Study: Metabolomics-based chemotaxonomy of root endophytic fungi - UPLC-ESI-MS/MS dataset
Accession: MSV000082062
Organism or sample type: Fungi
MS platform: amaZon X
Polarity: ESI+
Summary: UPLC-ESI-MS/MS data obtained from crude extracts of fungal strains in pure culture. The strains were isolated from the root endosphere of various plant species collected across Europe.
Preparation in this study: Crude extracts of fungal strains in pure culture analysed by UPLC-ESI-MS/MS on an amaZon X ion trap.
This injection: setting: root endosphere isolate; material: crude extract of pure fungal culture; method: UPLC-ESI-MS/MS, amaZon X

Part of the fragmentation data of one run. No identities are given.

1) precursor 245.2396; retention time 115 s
116.0170 [127]
120.0884 [1000]
130.0111 [153]
154.0532 [192]
154.8975 [103]
162.9903 [89]
167.0444 [341]
170.0232 [141]
184.0533 [104]
185.0129 [395]
186.2195 [539]
199.0434 [135]
202.0179 [102]
211.9821 [826]
217.0847 [681]
221.9281 [79]
225.0234 [120]
226.0930 [254]
226.9910 [358]
227.2097 [105]
227.9005 [158]
230.9278 [163]

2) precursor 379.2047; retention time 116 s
193.8035 [265]
217.1025 [300]
225.1965 [234]
251.1587 [525]
252.0260 [417]
253.1282 [587]
287.1159 [270]
293.1416 [267]
295.1696 [329]
307.1391 [261]
309.2997 [471]
323.2685 [277]
329.2724 [226]
334.0906 [1000]
343.0144 [387]
356.0816 [299]
360.0134 [457]
360.9663 [349]
361.2072 [428]
362.0458 [261]
363.1043 [452]
377.0843 [241]

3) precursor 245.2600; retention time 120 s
104.9797 [83]
131.0337 [551]
136.0150 [83]
145.1467 [76]
149.1364 [108]
155.1407 [190]
156.9593 [104]
167.0061 [365]
172.8875 [168]
185.0095 [92]
186.1605 [879]
189.0364 [93]
190.2094 [89]
197.0140 [150]
201.0529 [96]
211.9513 [1000]
212.9228 [94]
215.0656 [327]
217.0541 [986]
225.1389 [199]
226.9830 [585]
243.1781 [102]

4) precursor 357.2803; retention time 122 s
127.0858 [252]
133.0866 [881]
145.0087 [612]
163.0525 [461]
177.0016 [376]
189.0162 [259]
206.9051 [229]
207.1152 [314]
233.0462 [300]
236.8073 [223]
251.1001 [625]
263.1810 [387]
265.1966 [515]
268.9852 [290]
295.1095 [376]
313.0198 [385]
329.0280 [244]
336.0568 [401]
337.3126 [283]
338.1203 [396]
339.1499 [1000]
340.0449 [418]

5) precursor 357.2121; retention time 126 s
133.0776 [1000]
134.1167 [182]
145.0438 [247]
151.0332 [147]
163.0197 [175]
195.0667 [451]
245.2131 [135]
247.1772 [218]
251.1220 [152]
251.2932 [192]
263.1448 [283]
264.1196 [168]
265.1964 [185]
309.8920 [263]
313.1802 [314]
324.0529 [144]
334.9423 [198]
337.2458 [430]
338.0988 [244]
339.2087 [657]
340.1387 [648]
343.8030 [134]

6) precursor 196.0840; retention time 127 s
121.0842 [732]
133.1136 [14]
148.9777 [13]
164.9997 [133]
175.8336 [115]
176.0643 [56]
176.9139 [281]
177.0920 [209]
179.0622 [1000]
193.8250 [59]

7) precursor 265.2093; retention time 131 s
114.0960 [716]
115.1179 [60]
131.0990 [764]
149.0587 [31]
161.0594 [31]
163.1355 [43]
165.1189 [73]
189.0674 [60]
201.1466 [32]
205.1126 [445]
206.0710 [1000]
207.1025 [50]
217.0221 [58]
223.0592 [449]
223.7458 [35]
245.1214 [116]
245.2965 [53]
246.0528 [67]
246.2472 [32]
247.0999 [432]
248.0867 [41]
259.1166 [30]

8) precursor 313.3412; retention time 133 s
107.0510 [416]
109.0562 [341]
145.0500 [401]
163.1352 [377]
188.1253 [294]
191.0644 [325]
212.9318 [343]
219.2048 [444]
237.1342 [425]
249.2416 [294]
257.3116 [1000]
258.1939 [302]
266.1569 [297]
271.1420 [519]
278.3035 [393]
284.8704 [300]
285.9882 [460]
293.8954 [686]
294.1180 [976]
295.1544 [656]
296.0874 [761]
297.0822 [406]

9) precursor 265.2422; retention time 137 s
113.1235 [155]
114.1053 [858]
115.1343 [44]
131.1170 [669]
149.0521 [31]
163.0613 [53]
177.1814 [30]
188.9943 [31]
190.0920 [29]
205.0811 [359]
206.0768 [1000]
207.0327 [64]
216.9282 [36]
220.0896 [29]
220.9594 [30]
223.0996 [394]
224.1354 [43]
240.9523 [31]
245.1917 [81]
246.0046 [47]
247.0906 [253]
249.0277 [39]

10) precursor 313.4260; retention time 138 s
109.0395 [279]
110.1501 [110]
123.1075 [172]
133.0748 [277]
137.0154 [131]
144.9455 [159]
163.0845 [148]
186.9868 [182]
217.1468 [123]
225.1779 [118]
227.0220 [179]
239.1539 [148]
243.1823 [109]
251.9527 [112]
253.0121 [243]
257.2578 [651]
258.0416 [162]
265.9957 [213]
267.0590 [233]
294.0775 [1000]
294.8990 [226]
296.2150 [395]

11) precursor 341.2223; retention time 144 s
109.0539 [424]
111.0545 [177]
123.0557 [302]
135.0531 [199]
163.1469 [205]
174.0843 [321]
183.9726 [283]
209.0722 [250]
229.1424 [184]
233.1782 [249]
239.1393 [353]
250.9779 [163]
268.0846 [189]
282.0041 [435]
285.1898 [566]
292.9792 [238]
313.9921 [266]
321.1674 [574]
322.2028 [785]
323.0607 [351]
324.0681 [1000]
324.9786 [250]

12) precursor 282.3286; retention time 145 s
109.0930 [143]
123.0166 [230]
133.0305 [197]
135.1381 [109]
149.1898 [212]
151.9813 [164]
177.0994 [380]
181.1128 [119]
183.1780 [187]
184.1467 [97]
205.0021 [153]
219.9802 [312]
237.1233 [98]
245.0917 [133]
246.0588 [185]
247.1986 [702]
257.9891 [97]
263.2051 [363]
264.0343 [1000]
265.1206 [928]
265.3058 [219]
280.7249 [110]

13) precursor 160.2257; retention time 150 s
105.0176 [24]
107.9173 [13]
114.9714 [250]
117.9905 [108]
132.0410 [220]
139.9278 [454]
140.9129 [497]
141.0965 [144]
141.9105 [1000]
143.0279 [111]
148.8967 [122]
157.8658 [116]

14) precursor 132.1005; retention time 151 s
111.9591 [464]
113.9407 [1000]
114.0799 [246]
114.3993 [440]

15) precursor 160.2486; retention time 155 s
107.0531 [177]
107.9596 [193]
113.1151 [258]
114.9586 [466]
116.0830 [68]
117.0394 [59]
124.1462 [103]
128.8656 [417]
131.9282 [170]
141.1143 [68]
141.9493 [1000]

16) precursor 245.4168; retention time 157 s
120.1032 [1000]
121.8972 [38]
133.1424 [46]
137.0210 [41]
155.1743 [63]
167.0218 [51]
172.8978 [48]
175.0888 [47]
184.8716 [40]
185.0929 [48]
186.1415 [176]
189.1313 [43]
197.0157 [85]
198.0532 [59]
199.9312 [80]
203.0613 [37]
214.9931 [177]
215.2685 [49]
217.0954 [543]
226.0515 [227]
226.9258 [137]
228.0997 [58]

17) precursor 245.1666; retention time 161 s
101.9302 [113]
120.0795 [877]
121.0016 [168]
133.1697 [96]
148.9594 [139]
154.8705 [101]
164.9440 [203]
172.9808 [106]
173.9595 [108]
182.8965 [103]
186.1226 [392]
187.2053 [118]
196.9800 [100]
201.0218 [131]
203.0150 [175]
209.0407 [149]
215.0327 [399]
217.0206 [1000]
225.1438 [112]
225.9980 [123]
227.0117 [328]
240.8344 [82]

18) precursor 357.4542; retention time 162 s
133.0639 [1000]
145.0873 [363]
162.9539 [284]
176.9779 [171]
189.0220 [259]
195.0299 [203]
207.0583 [241]
220.1781 [160]
247.1542 [172]
251.0902 [414]
263.0220 [168]
265.0809 [253]
269.0730 [217]
297.8601 [160]
298.0790 [205]
308.1780 [169]
313.0596 [264]
328.0393 [192]
338.0783 [320]
339.0074 [550]
339.3351 [175]
342.0804 [173]

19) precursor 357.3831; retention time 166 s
121.0274 [176]
133.1201 [1000]
145.1406 [330]
177.0343 [171]
189.0791 [233]
195.0513 [367]
207.0987 [245]
251.0756 [234]
265.1953 [177]
269.1393 [229]
295.1356 [147]
298.0173 [286]
313.1189 [286]
314.0768 [183]
327.8703 [205]
334.3657 [155]
335.0217 [141]
337.2293 [141]
338.1984 [417]
339.1312 [421]
341.0145 [135]
348.8972 [217]

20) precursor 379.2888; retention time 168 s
135.9609 [213]
159.0842 [308]
169.1158 [239]
195.1081 [218]
200.8970 [205]
202.0531 [272]
242.0766 [232]
251.1939 [497]
252.0636 [352]
293.1649 [493]
296.1446 [213]
318.9995 [257]
334.1166 [1000]
335.1233 [293]
341.9619 [268]
349.9507 [296]
351.0724 [504]
360.1163 [903]
361.0199 [275]
361.2402 [445]
361.9472 [597]
362.1764 [281]

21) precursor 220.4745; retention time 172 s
130.0216 [37]
130.8955 [37]
147.0844 [53]
149.0527 [57]
158.0529 [42]
159.0613 [41]
161.1027 [667]
162.0840 [62]
162.8958 [66]
173.0051 [84]
175.1013 [164]
177.0219 [55]
178.0865 [310]
185.0529 [65]
190.0531 [53]
192.0752 [71]
197.9284 [94]
200.9898 [34]
202.0519 [1000]
202.9562 [60]

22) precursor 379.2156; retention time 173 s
136.0661 [321]
145.1373 [279]
157.1469 [260]
181.0842 [317]
185.1443 [452]
235.9597 [292]
239.0293 [261]
251.1082 [276]
252.0284 [564]
253.0856 [366]
269.0899 [478]
274.8971 [365]
317.9685 [295]
319.9673 [391]
321.0220 [610]
334.0641 [777]
342.0601 [634]
359.0600 [352]
360.0470 [930]
361.1111 [404]
362.2007 [1000]
368.1586 [384]

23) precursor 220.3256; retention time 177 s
131.1460 [25]
131.9176 [50]
140.1152 [22]
149.9282 [44]
158.0506 [48]
159.0850 [37]
161.0878 [376]
162.0744 [70]
167.0532 [23]
172.0218 [23]
174.9980 [45]
176.0214 [35]
176.9906 [25]
178.9655 [25]
189.0843 [24]
192.9908 [21]
194.0529 [39]
198.0843 [53]
200.0457 [56]
201.1320 [32]
202.0897 [1000]
203.0523 [25]

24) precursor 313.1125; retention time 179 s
133.0587 [95]
137.0992 [69]
145.0251 [694]
145.9823 [52]
177.0308 [1000]
178.0212 [70]
188.0213 [688]
188.9896 [89]
194.9386 [40]
206.0735 [32]
207.0460 [91]
218.0906 [32]
219.1107 [41]
237.9371 [111]
257.2421 [89]
267.0817 [64]
268.8865 [41]
283.0075 [30]
293.0942 [77]
294.0568 [38]
295.1116 [39]
295.9872 [36]

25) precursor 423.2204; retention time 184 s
321.8656 [112]
351.9312 [247]
359.8291 [156]
360.9030 [172]
362.0263 [160]
376.0460 [198]
378.1497 [108]
379.0372 [301]
386.0132 [171]
388.0999 [128]
388.9240 [208]
391.7852 [155]
392.2102 [122]
393.9764 [253]
401.0262 [118]
403.1227 [128]
404.0784 [1000]
405.0772 [352]
405.9915 [303]
406.1779 [125]
407.0488 [124]
420.1748 [130]

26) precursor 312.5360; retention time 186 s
117.1024 [41]
133.0830 [36]
137.0706 [30]
145.0402 [609]
146.0344 [79]
151.0554 [20]
160.0557 [35]
162.0208 [41]
175.0050 [35]
177.0094 [1000]
178.0218 [90]
188.0114 [605]
189.0359 [68]
206.0304 [60]
237.9506 [25]
251.1129 [21]
267.0663 [22]
293.0635 [30]
293.2625 [18]
294.0518 [32]
294.9551 [26]
310.0456 [23]

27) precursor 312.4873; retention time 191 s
117.0583 [45]
133.1255 [49]
137.1347 [15]
145.0588 [608]
146.0363 [61]
149.1752 [29]
150.9859 [17]
175.0067 [46]
176.0497 [37]
177.0066 [1000]
178.0286 [65]
188.0169 [587]
188.8504 [41]
189.0378 [18]
206.0591 [20]
207.0451 [29]
219.0499 [20]
269.0285 [15]
292.9906 [20]
294.1188 [26]
295.1649 [35]
295.9167 [23]

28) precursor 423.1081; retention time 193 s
250.9105 [178]
288.9261 [200]
303.0489 [217]
325.9100 [497]
335.0506 [201]
351.3304 [197]
358.2179 [195]
360.0655 [163]
363.2580 [217]
377.0588 [260]
378.1684 [458]
379.0201 [177]
379.2410 [201]
382.0043 [193]
388.0332 [289]
390.1135 [187]
391.0863 [181]
403.1892 [255]
404.0854 [1000]
405.1510 [557]
405.3359 [186]
406.0284 [417]

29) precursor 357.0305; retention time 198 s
133.0901 [676]
145.0232 [703]
163.0668 [268]
189.0322 [204]
195.1680 [188]
207.1006 [516]
281.0289 [175]
282.0880 [302]
282.7051 [173]
283.0289 [190]
283.9872 [176]
284.8096 [383]
286.0911 [229]
293.2539 [169]
293.7387 [231]
294.0621 [217]
294.8055 [470]
313.7394 [1000]
314.2085 [440]
324.6840 [185]
336.9595 [177]
339.2307 [213]

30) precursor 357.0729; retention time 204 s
101.0759 [84]
133.0661 [1000]
145.0569 [572]
151.0567 [69]
163.0326 [126]
171.0912 [80]
177.0293 [217]
189.0231 [271]
195.1087 [117]
207.0464 [207]
215.0587 [62]
251.1199 [373]
251.9625 [45]
269.1149 [242]
270.1450 [56]
295.1299 [94]
313.1393 [161]
337.1946 [146]
337.8721 [49]
338.0874 [43]
339.0879 [73]
340.0420 [85]

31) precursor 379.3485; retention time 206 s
136.0637 [657]
196.0530 [367]
221.1841 [219]
247.9711 [601]
251.0082 [263]
251.2973 [194]
252.1070 [200]
259.1736 [347]
268.0576 [1000]
295.1832 [382]
310.1805 [221]
316.0936 [225]
332.9013 [197]
334.1106 [285]
334.9795 [322]
342.0544 [224]
343.0220 [400]
359.0832 [553]
360.0977 [861]
360.8482 [242]
361.0975 [696]
362.1016 [693]

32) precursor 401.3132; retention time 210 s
133.0618 [1000]
145.0577 [567]
151.0428 [86]
171.0630 [115]
177.0647 [511]
189.0184 [326]
195.1027 [292]
207.0760 [259]
215.0288 [215]
221.0392 [80]
225.1420 [53]
232.9787 [48]
239.0536 [185]
251.0955 [487]
295.1135 [345]
295.2732 [51]
313.1108 [506]
314.1425 [55]
339.1472 [102]
357.1487 [690]
383.0947 [345]
384.0752 [73]

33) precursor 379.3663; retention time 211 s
136.0365 [303]
151.0902 [244]
159.0218 [368]
195.0526 [353]
227.9892 [262]
231.0535 [254]
243.0532 [255]
264.1700 [288]
273.0444 [309]
282.9883 [486]
293.1413 [485]
299.9393 [451]
333.1280 [266]
334.0006 [362]
334.2202 [277]
347.0787 [347]
359.0534 [435]
360.0335 [1000]
360.9975 [377]
361.1727 [300]
361.3737 [285]
362.0322 [496]

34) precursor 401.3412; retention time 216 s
133.0809 [1000]
145.0656 [611]
163.1141 [145]
171.0699 [124]
177.0518 [525]
189.0118 [581]
195.0530 [416]
207.0094 [365]
215.1031 [318]
221.1074 [82]
239.0848 [199]
251.0723 [697]
283.1577 [62]
295.1122 [426]
296.1302 [85]
313.1441 [772]
314.1752 [96]
339.1516 [138]
357.1490 [550]
358.1796 [82]
382.9979 [73]
383.1858 [174]

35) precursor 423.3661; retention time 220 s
200.0530 [331]
205.1416 [406]
272.9969 [181]
291.0957 [237]
293.0219 [328]
293.9594 [231]
296.9909 [356]
301.9904 [418]
305.0535 [218]
317.0842 [292]
334.0157 [298]
361.1755 [234]
363.0526 [301]
371.6534 [196]
379.0875 [796]
386.0585 [341]
389.2718 [302]
394.2427 [199]
401.1469 [293]
404.2097 [295]
405.0880 [454]
406.0837 [1000]

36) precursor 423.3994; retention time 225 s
173.9592 [319]
189.8970 [155]
247.0842 [160]
258.0846 [152]
273.0662 [211]
287.8030 [180]
292.9624 [372]
296.9905 [213]
334.8064 [224]
361.1664 [278]
373.9594 [161]
378.1495 [299]
379.1874 [1000]
380.9886 [167]
381.7722 [330]
386.0858 [146]
391.8342 [278]
400.8969 [228]
403.1057 [400]
404.2176 [568]
406.9909 [187]
416.1156 [571]

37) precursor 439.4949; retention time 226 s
194.2095 [226]
263.0418 [155]
286.0568 [151]
307.0404 [428]
317.1509 [149]
347.0269 [163]
351.0480 [540]
366.0162 [213]
377.1115 [238]
379.1587 [420]
392.0360 [173]
394.0696 [152]
395.0990 [1000]
396.0099 [332]
397.0685 [196]
402.0392 [208]
419.1861 [138]
419.9817 [308]
421.0932 [472]
421.7321 [145]
421.9856 [496]
423.0357 [272]

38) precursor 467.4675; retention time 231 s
249.7406 [69]
273.1780 [83]
317.1276 [160]
335.0926 [71]
349.9283 [78]
361.0540 [165]
362.0232 [85]
379.0618 [132]
379.2241 [109]
403.9951 [121]
405.1102 [218]
423.1803 [1000]
425.2793 [102]
431.0844 [68]
439.7099 [115]
441.0933 [124]
444.7718 [70]
448.2256 [473]
449.2035 [156]
449.4263 [145]
450.1574 [152]
451.1687 [75]

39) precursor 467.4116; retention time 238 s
237.1470 [134]
243.0636 [162]
261.0593 [148]
302.9592 [29]
317.0526 [86]
335.3031 [181]
339.9899 [63]
361.2091 [93]
379.2168 [331]
380.1783 [283]
396.0488 [34]
405.1225 [155]
406.2101 [297]
423.2542 [1000]
424.0546 [29]
424.2170 [26]
434.1779 [179]
447.2404 [168]
449.0570 [92]
449.2362 [41]
450.0856 [199]
450.3153 [77]

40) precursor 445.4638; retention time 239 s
133.0791 [1000]
145.0786 [791]
151.0303 [113]
163.0440 [108]
177.0307 [781]
189.0436 [656]
195.0435 [629]
207.0938 [546]
215.1002 [493]
221.0713 [144]
232.9882 [114]
239.0988 [568]
251.0376 [546]
259.1121 [142]
295.0956 [498]
313.0456 [153]
339.1457 [499]
357.1245 [803]
358.1594 [115]
383.1416 [151]
401.1602 [999]
402.2221 [240]

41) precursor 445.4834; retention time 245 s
133.0549 [1000]
145.0309 [403]
177.0811 [536]
188.9550 [371]
189.1474 [142]
190.0796 [117]
195.0739 [246]
207.1099 [197]
215.0619 [441]
221.0750 [164]
233.0266 [125]
239.0664 [483]
251.0795 [512]
283.1417 [163]
295.0681 [545]
339.1377 [599]
357.1430 [709]
358.0777 [99]
383.1295 [144]
401.1900 [627]
402.2119 [120]
427.2065 [327]

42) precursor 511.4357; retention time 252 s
193.0090 [268]
215.9591 [83]
242.9905 [85]
289.0216 [143]
317.0520 [23]
317.2454 [21]
335.0707 [84]
347.0220 [79]
361.2094 [141]
362.1161 [106]
379.0377 [55]
379.2400 [77]
405.1154 [103]
423.3034 [47]
467.1051 [1000]
468.1736 [95]
479.2234 [24]
491.9484 [44]
492.2774 [79]
493.1161 [79]

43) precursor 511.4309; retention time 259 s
176.0219 [85]
259.0533 [131]
290.9905 [292]
305.2715 [87]
317.0707 [639]
317.9905 [134]
324.0544 [176]
361.0219 [97]
379.0924 [155]
383.0219 [111]
435.3654 [112]
439.0064 [280]
440.1468 [130]
449.2677 [397]
467.2048 [1000]
467.4647 [99]
468.1801 [225]
493.0233 [188]
493.2055 [134]
494.0844 [184]
494.3083 [278]
502.9594 [153]

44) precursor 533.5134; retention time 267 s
177.0520 [1000]
189.0746 [447]
215.0661 [782]
220.7558 [245]
221.0869 [243]
233.0348 [274]
239.1506 [781]
251.0649 [447]
283.1345 [657]
295.1060 [301]
313.1160 [183]
326.9539 [189]
327.2043 [189]
339.0630 [237]
379.4599 [251]
383.0902 [336]
401.1614 [344]
427.2155 [218]
445.2005 [561]
488.8362 [206]
489.2377 [805]
517.0948 [224]

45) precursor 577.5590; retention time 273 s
177.0559 [844]
188.9953 [210]
215.1112 [447]
221.0645 [351]
224.0530 [301]
239.0496 [720]
251.0238 [333]
259.0530 [273]
283.1555 [1000]
295.1131 [281]
309.0692 [183]
327.0953 [553]
339.1096 [872]
371.0270 [185]
383.2463 [730]
427.1891 [356]
445.1947 [205]
489.2327 [508]
490.1534 [193]
533.2660 [769]
534.1794 [309]
559.1802 [508]

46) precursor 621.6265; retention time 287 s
175.0844 [245]
177.0481 [451]
188.9722 [119]
215.0238 [334]
221.1049 [158]
232.9404 [192]
235.1155 [122]
239.0845 [398]
283.1075 [290]
327.1292 [297]
339.0761 [265]
379.7727 [127]
383.2057 [184]
401.1281 [147]
426.9349 [118]
471.1770 [303]
524.2097 [134]
533.2249 [1000]
559.2970 [203]
559.7416 [188]
577.2208 [880]
603.2791 [344]

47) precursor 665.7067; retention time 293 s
215.1475 [277]
239.0661 [459]
251.1556 [185]
283.1831 [452]
295.0170 [182]
327.1973 [181]
339.1392 [442]
427.1227 [388]
471.2450 [319]
495.1659 [1000]
496.1810 [319]
515.1351 [247]
533.1830 [344]
551.2483 [332]
552.2577 [335]
571.6281 [244]
577.2397 [463]
607.2684 [256]
608.2780 [218]
621.2232 [850]
647.2956 [507]
660.2889 [275]

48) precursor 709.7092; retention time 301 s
215.1917 [213]
221.1140 [229]
239.1143 [1000]
259.2018 [306]
283.1146 [485]
327.1715 [252]
339.1511 [582]
371.2127 [232]
372.9691 [216]
383.2141 [236]
415.0335 [288]
459.1390 [226]
515.1499 [341]
528.1783 [259]
533.9910 [296]
621.2480 [829]
622.4609 [226]
626.1107 [222]
665.2753 [810]
666.1448 [256]
678.1479 [328]
691.0463 [230]

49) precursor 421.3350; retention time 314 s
133.0784 [491]
148.1093 [159]
176.9864 [377]
189.0988 [214]
214.0021 [489]
236.1048 [301]
239.1819 [162]
258.1228 [242]
283.0938 [264]
295.1061 [409]
327.0922 [374]
339.1321 [277]
371.2490 [291]
377.1116 [242]
398.1781 [148]
399.1205 [337]
402.1870 [735]
403.1175 [416]
404.0826 [154]
410.6564 [1000]
411.1782 [195]
411.7201 [147]

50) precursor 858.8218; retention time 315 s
283.1863 [18]
371.2290 [15]
474.9502 [15]
493.9380 [16]
525.1368 [12]
526.0435 [132]
527.0276 [41]
603.2899 [12]
619.1926 [27]
620.2134 [37]
621.0983 [1000]
622.0470 [352]
623.0767 [31]
647.2270 [12]
691.3618 [20]
735.3447 [11]
792.3579 [11]
841.4097 [485]
842.4183 [174]

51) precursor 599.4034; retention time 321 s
265.0465 [332]
391.1786 [349]
465.1189 [276]
477.1061 [513]
493.1746 [555]
511.2278 [996]
515.1157 [265]
518.0060 [290]
534.6667 [623]
537.1920 [389]
538.2093 [902]
553.9969 [375]
554.8836 [341]
555.1986 [1000]
555.3622 [370]
556.0712 [556]
562.0994 [425]
579.2552 [270]
580.0186 [628]
580.3867 [429]
581.0989 [436]
582.0397 [292]

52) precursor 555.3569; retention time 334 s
195.0083 [172]
287.2372 [266]
302.1015 [238]
342.0316 [219]
361.1120 [446]
379.1811 [235]
406.9596 [260]
449.2381 [215]
491.1387 [293]
493.1278 [365]
496.2140 [238]
505.0983 [205]
511.2971 [1000]
523.1336 [180]
524.1469 [163]
526.0416 [215]
535.0845 [513]
536.2527 [991]
537.2009 [617]
538.1546 [175]
539.1322 [309]
543.5078 [202]

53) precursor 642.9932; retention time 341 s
292.1467 [41]
330.0848 [40]
331.1668 [45]
365.0828 [63]
460.1373 [76]
462.0578 [49]
486.0609 [56]
487.0887 [52]
488.0623 [209]
504.1151 [71]
511.2013 [87]
556.2196 [45]
581.0098 [72]
581.2294 [52]
599.2564 [147]
600.1996 [72]
609.8502 [40]
623.1542 [1000]
624.1050 [450]
624.3267 [95]
625.1234 [142]
626.1625 [78]

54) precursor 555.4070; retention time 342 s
317.0844 [284]
365.1019 [350]
408.8665 [308]
425.1468 [360]
449.1420 [411]
456.2948 [400]
462.9648 [277]
463.8639 [270]
482.5854 [289]
492.9754 [350]
511.2034 [606]
512.2603 [501]
515.6158 [338]
520.0411 [509]
520.9705 [535]
534.7110 [268]
535.2289 [391]
536.0483 [999]
536.2782 [464]
537.2014 [1000]
538.1860 [689]
539.0834 [377]

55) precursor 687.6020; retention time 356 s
347.1217 [49]
354.1277 [1000]
355.1484 [742]
356.1349 [87]
357.1076 [46]
511.2234 [64]
515.0559 [54]
518.1155 [57]
555.3094 [59]
570.5227 [54]
599.2387 [76]
600.3121 [47]
625.0981 [57]
625.3705 [49]
643.3160 [185]
644.3065 [95]
652.0460 [54]
656.7889 [54]
668.2323 [75]
669.1271 [77]
670.0738 [84]
671.1970 [49]

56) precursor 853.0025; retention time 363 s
380.2608 [19]
381.3342 [11]
383.2050 [11]
398.3146 [239]
399.3275 [89]
400.3320 [10]
427.3282 [12]
560.3838 [36]
561.3773 [21]
562.3705 [39]
706.4471 [1000]
707.4250 [513]
708.4015 [105]
734.3975 [12]
749.6113 [14]

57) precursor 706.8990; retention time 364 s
239.1709 [13]
366.3312 [34]
367.3845 [16]
380.3033 [39]
381.2067 [16]
384.3688 [12]
396.3968 [11]
398.3185 [599]
399.3394 [162]
400.2988 [17]
426.3781 [13]
512.2103 [10]
560.3320 [1000]
561.3503 [421]
562.3436 [68]
674.1544 [13]

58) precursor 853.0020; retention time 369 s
380.3563 [29]
398.2814 [224]
399.3246 [62]
400.3457 [18]
560.4164 [19]
561.3953 [22]
706.4577 [1000]
707.3891 [484]
708.4467 [86]
850.5380 [13]

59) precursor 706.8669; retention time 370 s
366.3032 [29]
367.2831 [19]
380.3065 [53]
381.3091 [57]
382.4613 [11]
398.3309 [502]
399.3154 [95]
400.3219 [18]
426.3968 [12]
490.0863 [28]
496.1469 [13]
560.3282 [1000]
561.3949 [300]
562.4308 [66]
690.2097 [13]

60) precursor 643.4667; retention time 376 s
259.0772 [48]
329.1050 [46]
354.1204 [95]
364.0898 [429]
365.0049 [92]
385.0062 [45]
389.1200 [46]
449.2721 [48]
460.0767 [58]
462.0859 [136]
487.1736 [42]
488.1035 [1000]
489.1026 [269]
491.0661 [120]
537.2551 [70]
581.2214 [91]
599.2737 [168]
600.2927 [53]
623.0153 [68]
624.1511 [105]
625.1241 [420]
626.1951 [198]
